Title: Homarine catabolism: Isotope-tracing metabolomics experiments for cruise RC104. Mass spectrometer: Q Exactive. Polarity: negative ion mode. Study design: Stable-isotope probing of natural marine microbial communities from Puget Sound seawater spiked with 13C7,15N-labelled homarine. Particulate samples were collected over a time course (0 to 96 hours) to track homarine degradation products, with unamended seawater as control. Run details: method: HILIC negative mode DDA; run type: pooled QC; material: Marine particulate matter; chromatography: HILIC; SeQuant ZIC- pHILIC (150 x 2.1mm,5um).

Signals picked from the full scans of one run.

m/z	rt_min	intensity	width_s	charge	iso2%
172.051	19.03	1.4e4	26	-	-
61.017	19.07	5.7e4	11	-	-
212.018	19.07	3.3e4	26	-	-
122.071	19.07	1.5e4	38	-	-
237.124	19.09	1.7e4	8	-	-
122.024	19.09	1.6e4	50	-	-
250.948	19.09	1.5e4	39	-	-
72.992	19.09	1.3e4	30	-	-
212.237	19.09	1.3e4	8	-	-
131.035	19.11	1.0e5	8	-	-
121.028	19.11	3.9e4	21	-	-
296.883	19.11	1.6e4	18	-	-
199.170	19.11	1.3e4	57	-	-
103.039	19.14	1.3e4	19	-	-
76.987	19.16	3.5e4	9	-	-
98.955	19.18	2.8e4	7	-	-
160.953	19.18	1.7e4	23	-	-
192.909	19.18	1.5e4	31	-	-
165.018	19.20	1.7e4	24	-	-
98.966	19.23	8.3e4	116	-	-
186.078	19.23	8.2e4	34	-	-
228.089	19.23	3.7e4	8	-	-
135.019	19.23	3.1e4	10	-	-
158.035	19.23	3.0e4	12	-	-
142.040	19.23	3.0e4	32	-	-
183.067	19.23	2.9e4	11	-	-
200.057	19.23	2.3e4	13	-	-
196.062	19.23	2.3e4	17	-	-
217.073	19.23	2.2e4	40	-	-
210.078	19.23	2.2e4	42	-	-
176.082	19.23	2.1e4	45	-	-
203.057	19.23	2.0e4	28	-	-
148.062	19.23	1.9e4	22	-	-
176.057	19.23	1.8e4	16	-	-
135.038	19.23	1.7e4	12	-	-
106.048	19.23	1.7e4	25	-	-
149.054	19.23	1.7e4	42	-	-
153.066	19.23	1.6e4	34	-	-
123.038	19.23	1.4e4	19	-	-
190.081	19.23	1.3e4	8	-	-
83.032	19.23	1.3e4	12	-	-
72.008	19.23	1.3e4	11	-	-
154.959	19.25	2.9e4	22	-	-
118.003	19.25	1.8e4	83	-	-
168.041	19.25	1.3e4	19	-	-
182.056	19.25	1.3e4	11	-	-
61.017	19.27	4.2e4	8	-	-
107.037	19.27	2.7e4	59	-	-
156.040	19.27	1.4e4	56	-	-
119.043	19.27	1.3e4	10	-	-
119.048	19.27	1.2e4	26	-	-
285.877	19.27	1.2e4	7	-	-
61.115	19.29	8.9e4	25	-	-
211.280	19.29	4.6e4	24	-	-
151.050	19.29	3.4e4	9	-	-
295.888	19.29	1.5e4	9	-	-
61.003	19.29	1.3e4	20	-	-
61.026	19.29	1.3e4	12	-	-
212.950	19.32	1.8e4	48	-	-
157.011	19.32	1.4e4	8	-	-
160.964	19.32	1.3e4	12	-	-
283.880	19.33	2.0e4	12	-	-
303.876	19.33	1.5e4	18	-	-
261.891	19.33	1.4e4	53	-	-
124.059	19.33	1.3e4	30	-	-
315.884	19.33	1.3e4	19	-	-
214.081	19.36	1.1e5	8	-	-
61.036	19.36	3.9e4	6	-	-
151.070	19.36	1.3e4	11	-	-
380.853	19.36	1.3e4	21	-	-
157.011	19.36	1.3e4	7	-	-
203.928	19.38	2.6e4	59	-	-
88.003	19.38	1.7e4	41	-	-
153.983	19.38	1.3e4	21	-	-
182.955	19.40	1.6e4	33	-	-
207.088	19.40	1.3e4	36	-	-
184.007	19.42	1.9e4	120	-	-
61.008	19.42	1.2e4	21	-	-
188.954	19.45	8.6e4	124	-	-
215.009	19.45	5.2e4	32	-	-
61.018	19.45	3.4e4	8	-	-
112.050	19.45	1.6e4	29	-	-
265.910	19.47	1.9e4	41	-	-
150.958	19.49	3.4e4	22	-	-
250.906	19.49	1.5e4	14	-	-
131.082	19.51	2.5e4	24	-	-
243.100	19.51	2.3e4	34	-	-
185.046	19.51	1.5e4	10	-	-
82.048	19.51	1.2e4	12	-	-
109.003	19.53	1.5e4	28	-	-
173.104	19.56	8.7e4	33	-	-
211.281	19.56	3.9e4	14	-	-
122.071	19.56	1.8e4	36	-	-
85.003	19.56	1.7e4	27	-	-
255.100	19.56	1.6e4	24	-	-
219.088	19.56	1.5e4	29	-	-
164.065	19.56	1.5e4	43	-	-
203.057	19.56	1.5e4	28	-	-
83.032	19.56	1.3e4	17	-	-
174.066	19.58	3.0e4	38	-	-
141.066	19.58	1.9e4	47	-	-
230.104	19.58	1.8e4	74	-	-
148.062	19.58	1.7e4	23	-	-
168.077	19.58	1.7e4	21	-	-
135.038	19.58	1.7e4	33	-	-
232.896	19.58	1.7e4	20	-	-
147.055	19.58	1.6e4	65	-	-
146.046	19.58	1.6e4	21	-	-
226.073	19.58	1.3e4	20	-	-
284.268	19.58	1.3e4	36	-	-
292.923	19.58	1.3e4	24	-	-
211.073	19.58	1.2e4	8	-	-
90.008	19.60	8.2e4	10	-	-
204.088	19.60	2.0e4	28	-	-
94.040	19.60	1.7e4	29	-	-
117.091	19.60	1.7e4	52	-	-
96.044	19.60	1.5e4	17	-	-
172.051	19.60	1.5e4	53	-	-
113.034	19.62	7.1e4	46	-	-
133.040	19.62	5.5e4	16	-	-
123.030	19.62	2.3e4	20	-	-
176.046	19.62	2.2e4	11	-	-
199.062	19.62	1.6e4	50	-	-
252.891	19.62	1.3e4	11	-	-
192.077	19.64	1.3e4	33	-	-
154.980	19.67	1.6e4	65	-	-
103.039	19.67	1.5e4	12	-	-
127.014	19.67	1.5e4	115	-	-
182.056	19.67	1.5e4	34	-	-
112.998	19.67	1.5e4	33	-	-
61.003	19.67	1.5e4	27	-	-
61.001	19.69	1.0e5	16	-	-
212.018	19.69	3.2e4	34	-	-
61.017	19.73	5.0e4	12	-	-
212.237	19.73	1.3e4	8	-	-
274.881	19.75	1.8e4	11	-	-
214.933	19.77	5.7e4	136	-	-
274.909	19.77	1.5e4	15	-	-
192.972	19.77	1.4e4	31	-	-
238.888	19.77	1.2e4	12	-	-
157.011	19.77	1.2e4	17	-	-
214.081	19.80	1.1e5	24	-	-
123.038	19.80	1.6e4	23	-	-
150.958	19.82	3.8e4	108	-	-
61.026	19.82	1.6e4	13	-	-
204.927	19.82	1.5e4	15	-	-
211.280	19.85	2.5e4	19	-	-
225.089	19.85	2.2e4	56	-	-
121.059	19.85	1.5e4	11	-	-
189.041	19.85	1.4e4	28	-	-
61.005	19.85	1.4e4	11	-	-
241.084	19.85	1.3e4	16	-	-
84.044	19.85	1.3e4	41	-	-
108.044	19.87	1.9e4	104	-	-
61.019	19.87	1.9e4	25	-	-
292.923	19.87	1.5e4	43	-	-
118.941	19.89	1.7e4	45	-	-
212.131	19.91	3.5e4	21	-	-
165.018	19.91	1.3e4	37	-	-
121.028	19.93	3.7e4	33	-	-
237.124	19.93	1.3e4	39	-	-
61.115	19.95	1.0e5	9	-	-
189.954	19.97	1.3e4	76	-	-
211.281	20.00	4.2e4	9	-	-
212.026	20.00	1.5e4	66	-	-
156.041	20.00	1.3e4	33	-	-
221.154	20.02	1.7e4	19	-	-
215.082	20.02	1.5e4	28	-	-
256.947	20.02	1.4e4	22	-	-
76.987	20.04	3.7e4	9	-	-
174.974	20.04	2.0e4	175	-	-
61.003	20.04	1.7e4	38	-	-
238.888	20.04	1.4e4	17	-	-
224.927	20.04	1.2e4	10	-	-
200.957	20.06	1.4e4	25	-	-
273.899	20.08	1.3e4	12	-	-
224.918	20.10	1.5e4	36	-	-
61.025	20.13	1.6e4	49	-	-
293.176	20.13	1.4e4	71	-	-
61.017	20.15	3.8e4	20	-	-
103.039	20.15	1.2e4	15	-	-
84.019	20.17	4.0e4	27	-	-
225.089	20.19	2.0e4	25	-	-
112.050	20.19	2.0e4	35	-	-
123.038	20.19	1.6e4	24	-	-
111.019	20.22	9.1e4	39	-	-
96.008	20.22	6.2e4	24	-	-
76.987	20.22	5.4e4	7	-	-
94.003	20.22	4.9e4	11	-	-
98.035	20.22	4.6e4	7	-	-
104.024	20.22	4.0e4	11	-	-
193.073	20.22	3.6e4	13	-	-
160.062	20.22	3.3e4	9	-	-
151.062	20.22	2.9e4	7	-	-
109.003	20.22	2.5e4	20	-	-
72.992	20.22	2.2e4	25	-	-
200.057	20.22	2.1e4	52	-	-
96.019	20.22	2.1e4	13	-	-
72.008	20.22	1.7e4	28	-	-
112.003	20.22	1.6e4	40	-	-
229.084	20.22	1.4e4	32	-	-
243.100	20.22	1.2e4	16	-	-
124.014	20.22	1.2e4	17	-	-
244.084	20.22	1.2e4	11	-	-
61.001	20.24	1.0e5	8	-	-
121.059	20.24	1.8e4	19	-	-
232.896	20.24	1.7e4	47	-	-
232.924	20.24	1.7e4	23	-	-
172.051	20.24	1.6e4	31	-	-
144.019	20.24	1.2e4	13	-	-
142.962	20.26	2.5e4	13	-	-
212.123	20.26	1.8e4	113	-	-
245.914	20.29	2.4e4	24	-	-
160.964	20.29	1.4e4	50	-	-
114.985	20.31	1.6e4	39	-	-
199.170	20.31	1.5e4	41	-	-
235.121	20.31	1.2e4	27	-	-
157.011	20.33	1.8e4	44	-	-
84.044	20.33	1.7e4	16	-	-
98.948	20.33	1.5e4	32	-	-
256.890	20.35	5.7e4	466	-	-
153.030	20.35	2.7e4	16	-	-
143.045	20.35	1.6e4	17	-	-
121.028	20.37	3.7e4	40	-	-
136.948	20.37	1.5e4	34	-	-
102.018	20.37	1.4e4	13	-	-
199.073	20.37	1.3e4	15	-	-
61.000	20.39	1.1e5	15	-	-
212.133	20.39	2.9e4	47	-	-
303.876	20.39	1.7e4	61	-	-
122.966	20.41	3.5e4	186	-	-
96.996	20.41	1.3e4	66	-	-
240.937	20.41	1.2e4	19	-	-
214.081	20.44	1.1e5	24	-	-
211.281	20.44	3.4e4	11	-	-
346.877	20.44	2.0e4	31	-	-
250.948	20.44	1.5e4	95	-	-
61.003	20.44	1.5e4	37	-	-
121.954	20.44	1.3e4	12	-	-
169.051	20.46	2.0e4	15	-	-
255.100	20.46	1.7e4	19	-	-
256.911	20.46	1.5e4	61	-	-
131.043	20.46	1.2e4	48	-	-
182.955	20.48	1.5e4	12	-	-
196.062	20.48	1.4e4	48	-	-
224.918	20.48	1.4e4	22	-	-
194.952	20.51	1.8e4	130	-	-
136.014	20.51	1.4e4	24	-	-
122.071	20.53	1.8e4	61	-	-
134.972	20.53	1.7e4	31	-	-
294.877	20.53	1.5e4	47	-	-
284.268	20.53	1.5e4	32	-	-
61.026	20.53	1.5e4	10	-	-
191.975	20.53	1.4e4	7	-	-
212.018	20.55	3.2e4	44	-	-
155.035	20.58	1.6e4	8	-	-
160.964	20.58	1.5e4	49	-	-
238.888	20.58	1.2e4	18	-	-
61.001	20.60	1.1e5	12	-	-
137.046	20.60	4.0e4	29	-	-
226.951	20.60	1.6e4	22	-	-
160.953	20.60	1.3e4	37	-	-
293.176	20.62	1.5e4	16	-	-
295.887	20.62	1.4e4	20	-	-
61.004	20.62	1.3e4	33	-	-
214.081	20.64	1.1e5	21	-	-
61.017	20.66	4.1e4	21	-	-
182.056	20.66	1.7e4	29	-	-
165.018	20.66	1.3e4	9	-	-
107.037	20.68	2.4e4	64	-	-
126.019	20.68	1.6e4	21	-	-
296.882	20.68	1.2e4	24	-	-
93.000	20.68	1.2e4	49	-	-
121.028	20.71	3.6e4	33	-	-
146.097	20.71	1.6e4	44	-	-
89.013	20.73	4.4e4	14	-	-
212.017	20.73	3.0e4	25	-	-
254.901	20.73	2.0e4	10	-	-
162.030	20.73	1.8e4	24	-	-
106.048	20.73	1.6e4	47	-	-
147.019	20.73	1.6e4	27	-	-
211.073	20.73	1.5e4	13	-	-
139.061	20.73	1.5e4	38	-	-
190.951	20.73	1.4e4	56	-	-
92.013	20.73	1.4e4	29	-	-
244.084	20.73	1.3e4	21	-	-
189.041	20.73	1.3e4	18	-	-
61.115	20.75	8.7e4	10	-	-
158.955	20.75	1.7e4	50	-	-
143.035	20.75	1.7e4	43	-	-
123.038	20.75	1.4e4	20	-	-
265.910	20.77	1.8e4	42	-	-
172.970	20.80	4.9e4	193	-	-
157.011	20.80	1.6e4	20	-	-
241.907	20.82	1.6e4	23	-	-
143.045	20.82	1.2e4	22	-	-
203.928	20.84	2.7e4	18	-	-
245.914	20.84	1.3e4	15	-	-
162.959	20.86	2.4e4	67	-	-
98.948	20.86	1.9e4	24	-	-
182.955	20.86	1.4e4	39	-	-
178.073	20.86	1.3e4	13	-	-
181.072	20.86	1.2e4	17	-	-
211.280	20.88	2.5e4	5	-	-
153.066	20.88	1.9e4	37	-	-
76.003	20.90	3.9e4	14	-	-
141.029	20.90	3.3e4	13	-	-
132.019	20.90	2.5e4	11	-	-
97.003	20.90	2.5e4	8	-	-
93.045	20.90	2.3e4	9	-	-
207.088	20.90	2.2e4	45	-	-
232.896	20.90	2.1e4	17	-	-
167.057	20.90	1.6e4	28	-	-
134.046	20.90	1.5e4	14	-	-
112.003	20.90	1.4e4	16	-	-
152.917	20.90	1.4e4	63	-	-
143.070	20.90	1.4e4	52	-	-
188.939	20.92	1.4e4	20	-	-
107.037	20.95	3.0e4	36	-	-
246.930	20.95	2.9e4	31	-	-
176.082	20.95	2.3e4	25	-	-
232.084	20.95	2.0e4	12	-	-
61.026	20.95	1.9e4	35	-	-
217.073	20.95	1.8e4	49	-	-
303.876	20.95	1.7e4	29	-	-
229.084	20.95	1.7e4	15	-	-
240.089	20.95	1.6e4	10	-	-
85.003	20.95	1.6e4	27	-	-
164.065	20.95	1.5e4	71	-	-
102.018	20.95	1.4e4	24	-	-
197.082	20.95	1.3e4	12	-	-
90.008	20.97	8.7e4	23	-	-
61.003	20.97	1.6e4	14	-	-
167.045	20.97	1.4e4	18	-	-
214.081	20.99	1.1e5	14	-	-
212.131	20.99	3.0e4	63	-	-
236.914	21.02	1.5e4	17	-	-
234.932	21.04	1.5e4	110	-	-
157.011	21.04	1.5e4	15	-	-
206.162	21.06	1.8e4	15	-	-
171.138	21.08	2.2e4	94	-	-
380.853	21.08	1.4e4	8	-	-
73.016	21.08	1.3e4	28	-	-
214.081	21.10	1.1e5	18	-	-
92.966	21.10	1.6e4	82	-	-
224.918	21.10	1.5e4	55	-	-
61.004	21.10	1.3e4	19	-	-
139.061	21.13	1.3e4	7	-	-
76.987	21.15	4.9e4	20	-	-
61.017	21.15	4.6e4	13	-	-
194.952	21.15	1.6e4	57	-	-
119.048	21.15	1.5e4	19	-	-
143.045	21.15	1.3e4	33	-	-
78.958	21.20	1.8e4	15	-	-
212.018	21.22	2.8e4	18	-	-
295.887	21.22	1.6e4	12	-	-
180.041	21.22	1.4e4	47	-	-
124.059	21.22	1.3e4	30	-	-
103.014	21.22	1.2e4	21	-	-
274.922	21.24	1.7e4	66	-	-
93.000	21.24	1.6e4	26	-	-
114.985	21.24	1.6e4	57	-	-
212.124	21.26	1.5e4	44	-	-
61.020	21.28	1.9e4	21	-	-
119.043	21.28	1.3e4	19	-	-
194.056	21.31	1.3e4	13	-	-
136.014	21.31	1.3e4	8	-	-
61.001	21.33	1.2e5	7	-	-
214.080	21.33	1.1e5	25	-	-
76.990	21.33	9.3e4	132	-	-
189.954	21.33	1.3e4	44	-	-
71.013	21.33	1.3e4	25	-	-
153.983	21.33	1.3e4	34	-	-
229.084	21.33	1.3e4	21	-	-
274.881	21.35	1.8e4	20	-	-
226.073	21.35	1.6e4	70	-	-
241.084	21.35	1.3e4	8	-	-
232.084	21.38	1.8e4	28	-	-
156.939	21.38	1.6e4	20	-	-
265.910	21.38	1.3e4	29	-	-
243.100	21.38	1.2e4	37	-	-
61.001	21.40	1.0e5	5	-	-
245.914	21.42	1.7e4	20	-	-
160.909	21.42	1.5e4	37	-	-
156.907	21.44	4.6e4	29	-	-
147.019	21.44	1.4e4	32	-	-
200.957	21.46	1.8e4	49	-	-
273.925	21.46	1.6e4	71	-	-
237.124	21.46	1.2e4	20	-	-
121.028	21.48	4.2e4	30	-	-
107.037	21.48	2.2e4	8	-	-
338.896	21.48	1.4e4	16	-	-
61.004	21.48	1.4e4	40	-	-
172.970	21.50	4.9e4	144	-	-
181.958	21.50	1.6e4	12	-	-
158.955	21.50	1.2e4	8	-	-
93.000	21.52	1.6e4	8	-	-
232.896	21.55	1.7e4	11	-	-
256.947	21.55	1.6e4	98	-	-
157.010	21.55	1.3e4	21	-	-
